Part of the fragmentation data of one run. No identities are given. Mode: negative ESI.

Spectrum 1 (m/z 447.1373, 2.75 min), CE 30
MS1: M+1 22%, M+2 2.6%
#mz,Abundance
447.1364,1000
148.9999,72
144.9911,63
78.9581,42
130.9919,31
219.9632,20

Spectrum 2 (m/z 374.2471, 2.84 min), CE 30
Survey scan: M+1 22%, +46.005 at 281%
#mz,Abundance
374.2465,1000
130.9908,207
270.8991,140
110.0106,136
206.9740,129
103.9190,126
362.1671,122
269.1550,116
52.9363,94

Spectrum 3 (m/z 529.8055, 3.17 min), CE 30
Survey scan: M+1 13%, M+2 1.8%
#mz,Abundance
455.0999,1000
388.7757,973
114.0699,949
112.1501,771

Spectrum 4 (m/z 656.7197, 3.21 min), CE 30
#mz,Abundance
482.1859,1000
551.2446,934
401.1558,911
440.2202,897
76.8765,873
214.2424,735
278.2716,733

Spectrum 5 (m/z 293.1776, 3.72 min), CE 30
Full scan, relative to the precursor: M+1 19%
#mz,Abundance
193.1598,1000
249.1874,343
293.1769,342
192.1151,319
136.0889,208
194.1649,139
250.1892,66
221.8289,57
90.0732,56
66.0562,49

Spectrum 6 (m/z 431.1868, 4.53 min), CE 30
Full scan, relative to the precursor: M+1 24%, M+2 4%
#mz,Abundance
216.1282,1000
139.8610,940
290.9200,923
195.9525,891
243.7750,876
82.9357,864
56.0018,694

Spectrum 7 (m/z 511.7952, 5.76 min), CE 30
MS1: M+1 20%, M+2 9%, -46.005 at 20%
#mz,Abundance
91.5729,1000
146.9379,718
165.9329,330
94.0732,307
320.5183,288
204.5308,287
61.8689,287
90.8298,279
54.4464,228

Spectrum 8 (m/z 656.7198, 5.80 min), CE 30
#mz,Abundance
583.8356,1000
486.2521,946
474.3787,838
107.9446,762
196.9876,712
153.0552,703
72.1034,665

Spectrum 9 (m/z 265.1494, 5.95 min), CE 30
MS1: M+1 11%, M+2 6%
#mz,Abundance
265.1490,1000
96.9591,514
152.8941,68
112.9841,38
103.9190,37
168.2049,33
198.8882,33
86.8847,30
61.9187,28
108.9343,27

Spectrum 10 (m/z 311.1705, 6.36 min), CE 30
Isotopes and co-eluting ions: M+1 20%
#mz,Abundance
311.1700,1000
183.0114,98
136.9093,78
174.9552,70
134.9852,49
172.9006,46
74.9282,46
111.9331,43
66.0894,38

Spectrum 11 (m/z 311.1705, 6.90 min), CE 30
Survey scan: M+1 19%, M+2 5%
#mz,Abundance
311.1701,1000
174.9551,125
183.0121,88
199.8726,73
136.9089,58
162.9328,56

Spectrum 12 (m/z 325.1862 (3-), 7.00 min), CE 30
#mz,Abundance
325.1863,1000
178.9778,393
91.5741,215
234.9138,195
250.9082,154
134.9875,151
268.9209,110
296.9147,99
193.8606,88
477.0219,83
646.7216,82
103.9194,76
448.8385,73
185.9023,71
278.9028,70
172.0861,70
180.8995,65
108.9225,65
210.9500,64
206.2140,64
112.3010,63
170.2724,61

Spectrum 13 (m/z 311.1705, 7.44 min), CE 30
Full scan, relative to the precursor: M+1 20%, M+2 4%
#mz,Abundance
311.1700,1000
174.9558,119
183.0127,105
103.9190,43
226.2370,41
188.8051,38
118.9431,38
146.9604,37
136.9083,30

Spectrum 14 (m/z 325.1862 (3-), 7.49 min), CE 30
#mz,Abundance
325.1859,1000
178.9772,289
234.9138,96
91.5746,93
212.8791,71
279.8572,69
268.9200,68
206.9167,65
134.9875,65
296.9131,63
898.6950,56
210.9515,54
176.8577,54
219.0891,53
335.4943,52
541.5823,50
483.1807,50
72.6676,46
250.9088,46
174.9564,46
200.8882,45
153.8991,44

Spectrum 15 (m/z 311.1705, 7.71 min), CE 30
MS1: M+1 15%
#mz,Abundance
311.1702,1000
174.9556,89
183.0116,72
146.9606,50
180.9008,47
199.8729,39
115.9199,37
305.7260,31
74.9791,29
84.9699,26

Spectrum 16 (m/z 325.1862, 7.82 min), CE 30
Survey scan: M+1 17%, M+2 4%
#mz,Abundance
325.1859,1000
178.9778,150
212.8800,125
134.9872,110
190.9230,83
183.0127,81
206.9182,60
210.9511,50
250.9075,47
228.9607,46
279.8596,44
118.1161,43
174.9550,43
186.0581,38
103.9194,37
72.9677,32

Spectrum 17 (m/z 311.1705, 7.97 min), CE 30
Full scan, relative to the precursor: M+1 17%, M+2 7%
#mz,Abundance
311.1702,1000
183.0119,94
174.9553,55
146.9607,48
121.8724,29

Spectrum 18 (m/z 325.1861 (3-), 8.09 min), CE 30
#mz,Abundance
325.1859,1000
178.9778,177
268.9202,83
174.9552,75
212.8796,64
103.9195,63
91.5774,60
206.9185,58
234.9131,55
134.9871,48
91.5724,45
895.3755,41
279.8583,39
190.9228,39
294.2565,38
343.5072,38
200.2539,37
147.3537,37
603.0846,35
73.4662,35
84.5598,32
106.0865,32

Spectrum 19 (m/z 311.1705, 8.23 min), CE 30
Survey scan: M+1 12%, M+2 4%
#mz,Abundance
311.1700,1000
183.0118,95
174.9557,79
146.9609,66
136.9091,41
246.8711,33
216.0079,31
92.9279,30
130.9908,30
177.7881,28
168.8365,26
127.0475,25
59.9956,23

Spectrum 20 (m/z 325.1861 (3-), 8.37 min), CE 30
#mz,Abundance
325.1859,1000
178.9776,299
234.9140,134
134.9874,117
91.5773,106
250.9083,96
268.9197,95
212.8810,92
206.9191,84
190.9229,75
146.9606,71
193.8589,62
296.9166,58
91.5721,57
252.9767,57
953.3844,51
187.8956,50
178.9491,50
166.6811,48
103.9196,47
211.0084,46
228.7255,44

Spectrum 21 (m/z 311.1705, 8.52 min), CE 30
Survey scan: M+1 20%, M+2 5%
#mz,Abundance
311.1701,1000
183.0126,63
174.9558,61
199.8710,42
158.9770,41
283.8387,33
67.0345,29
67.9442,28
58.0817,25
80.0714,25

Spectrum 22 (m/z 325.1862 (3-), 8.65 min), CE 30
#mz,Abundance
325.1859,1000
178.9777,217
212.8790,109
234.9133,108
268.9190,105
134.9875,100
250.9088,76
91.5730,73
91.5785,69
103.9191,66
210.9486,57
193.8622,55
899.5733,54
637.2772,51
351.9523,51
573.7831,47
279.1612,44
296.9155,42
178.9202,42
278.8568,40
206.5430,39
342.7528,39

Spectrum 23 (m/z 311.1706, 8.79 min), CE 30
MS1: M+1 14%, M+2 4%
#mz,Abundance
311.1705,1000
174.9557,112
267.7006,52
158.9777,48
103.9193,45

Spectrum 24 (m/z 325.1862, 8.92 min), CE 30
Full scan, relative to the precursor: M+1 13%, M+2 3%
#mz,Abundance
325.1860,1000
178.9777,172
134.9871,165
210.9492,97
206.9176,84
250.9095,80
183.0129,74
279.8602,59
234.9120,59
240.9225,58
103.9198,57
190.9225,54
268.9206,53
136.9097,50
81.0504,48
146.9599,47
104.0631,47
193.8626,47
182.0896,47
88.9951,42
75.1089,41

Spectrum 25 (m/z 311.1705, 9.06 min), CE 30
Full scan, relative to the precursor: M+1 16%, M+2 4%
#mz,Abundance
311.1702,1000
183.0119,109
174.9544,76
146.9612,46
130.9814,35
158.9775,35
58.9296,29

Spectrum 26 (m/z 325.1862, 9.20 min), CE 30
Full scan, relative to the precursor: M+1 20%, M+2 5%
#mz,Abundance
325.1860,1000
178.9780,149
134.9871,108
268.9191,79
212.8792,68
250.9081,59
183.0126,51
190.9225,48
206.9174,48
103.9194,39
278.9854,38
53.8967,27

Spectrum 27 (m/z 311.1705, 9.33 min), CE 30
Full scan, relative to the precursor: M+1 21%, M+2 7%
#mz,Abundance
311.1697,1000
183.0118,76
158.9775,72
174.9553,71
103.9191,36
146.9602,36
84.0067,35
136.9095,33

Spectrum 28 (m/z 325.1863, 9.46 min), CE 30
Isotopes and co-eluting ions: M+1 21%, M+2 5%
#mz,Abundance
325.1858,1000
178.9772,162
134.9870,122
183.0115,90
190.9229,83
103.9193,64
212.8787,61
234.9125,51
310.0061,49
72.9611,41
191.1193,38
90.9972,37
221.1656,37
61.9871,37
50.9962,29

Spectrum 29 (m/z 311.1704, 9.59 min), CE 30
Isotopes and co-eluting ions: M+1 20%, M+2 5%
#mz,Abundance
311.1700,1000
183.0117,131
174.9561,81
103.9191,57
212.8649,43
120.0674,41
136.9096,40
137.1284,37
275.1383,36
217.1485,33
90.9325,29
51.0667,28

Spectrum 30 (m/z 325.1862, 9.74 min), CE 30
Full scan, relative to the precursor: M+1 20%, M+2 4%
#mz,Abundance
325.1857,1000
134.9870,95
178.9773,76
212.8790,56
183.0119,53
210.9497,53
174.9557,45
234.9125,44
250.9093,41
190.9226,36
108.9226,35
136.9089,34
146.9606,32
103.9191,29
240.9269,27
109.8884,26
57.9868,23
67.0151,22

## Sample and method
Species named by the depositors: Reticulitermes speratus
MS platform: Q Exactive
Run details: organism: Reticulitermes speratus; tissue: King food; isolate: KF_MT548
